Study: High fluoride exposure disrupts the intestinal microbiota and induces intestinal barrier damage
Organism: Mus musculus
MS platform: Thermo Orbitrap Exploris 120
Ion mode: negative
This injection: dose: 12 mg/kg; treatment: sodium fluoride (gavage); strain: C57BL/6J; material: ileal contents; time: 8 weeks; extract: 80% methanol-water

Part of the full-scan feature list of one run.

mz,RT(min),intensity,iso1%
231.967,0.95,5.3e5,-
333.093,0.95,5.2e5,-
358.082,0.95,5.2e5,-
195.033,0.95,5.1e5,-
326.074,0.95,5.1e5,-
225.043,0.95,5.0e5,-
279.039,0.95,4.7e5,-
308.091,0.95,4.5e5,-
350.109,0.95,4.4e5,-
190.072,0.95,4.3e5,-
651.161,0.95,4.3e5,-
216.051,0.95,4.0e5,-
299.036,0.95,4.0e5,-
191.056,0.95,3.9e5,-
152.023,0.95,3.8e5,-
204.087,0.95,3.7e5,-
173.056,0.95,3.6e5,-
278.949,0.95,3.5e5,-
190.018,0.95,3.5e5,-
218.067,0.95,3.3e5,-
723.219,0.95,3.2e5,-
328.089,0.95,1.0e6,-
312.094,0.95,7.7e5,-
263.008,0.95,7.2e5,-
201.038,0.95,6.4e5,-
172.061,0.95,4.0e5,-
218.982,0.96,6.2e5,-
269.087,0.96,5.6e5,-
317.098,0.96,5.3e5,-
182.045,0.96,5.0e5,-
434.117,0.96,4.6e5,-
162.839,0.96,8.8e5,-
188.949,0.96,4.4e5,-
356.120,0.96,3.3e5,-
302.065,0.98,7.0e5,-
248.054,0.98,1.1e6,-
447.162,0.98,5.6e5,20
217.119,0.98,4.5e5,-
297.021,0.99,8.9e5,-
250.058,0.99,8.9e5,14
216.043,0.99,8.1e5,14
399.096,0.99,7.7e5,20
163.040,0.99,5.7e5,-
245.077,0.99,5.2e5,14
776.198,0.99,4.6e5,64
506.062,0.99,4.6e5,26
451.036,0.99,2.3e6,23
580.160,0.99,1.6e6,28
445.092,0.99,1.3e6,18
542.213,0.99,7.0e5,29
512.018,0.99,3.5e5,-
641.130,0.99,3.4e5,36
461.064,1.00,2.1e6,24
245.114,1.00,1.2e6,10
236.059,1.00,6.1e5,16
373.136,1.00,5.4e5,19
287.070,1.00,3.6e5,-
325.996,1.00,1.4e6,14
495.182,1.00,1.4e6,23
310.024,1.00,9.0e5,13
238.025,1.00,6.6e5,-
231.135,1.00,6.5e5,-
293.081,1.00,3.5e5,-
315.967,1.01,5.0e5,-
111.020,1.01,1.4e6,-
513.026,1.01,3.6e5,24
189.040,1.01,9.2e5,9
257.077,1.01,5.6e5,-
203.103,1.01,5.6e5,-
305.939,1.01,3.7e5,-
428.042,1.02,9.8e5,-
235.926,1.02,6.3e5,-
264.018,1.02,5.2e5,-
174.956,1.03,1.1e6,-
146.938,1.03,4.2e5,-
190.928,1.03,9.2e5,-
117.019,1.03,8.9e5,-
408.140,1.04,1.5e6,19
286.050,1.04,4.3e5,-
352.081,1.04,3.8e5,-
317.098,1.04,2.1e6,12
447.150,1.04,4.9e5,24
255.054,1.04,3.6e5,-
325.034,1.05,2.3e6,12
292.103,1.05,9.0e5,14
376.135,1.05,6.4e5,16
187.108,1.05,6.1e5,-
491.118,1.05,5.6e5,23
158.942,1.05,4.5e5,-
184.061,1.05,4.1e5,-
450.114,1.05,8.8e5,25
343.077,1.05,8.5e5,17
260.023,1.05,8.0e5,11
411.085,1.05,7.6e5,23
356.109,1.05,3.9e5,-
73.029,1.06,2.2e6,5
115.003,1.06,2.1e6,-
278.033,1.06,5.0e5,-
320.008,1.06,3.8e5,-
260.045,1.06,3.8e5,-
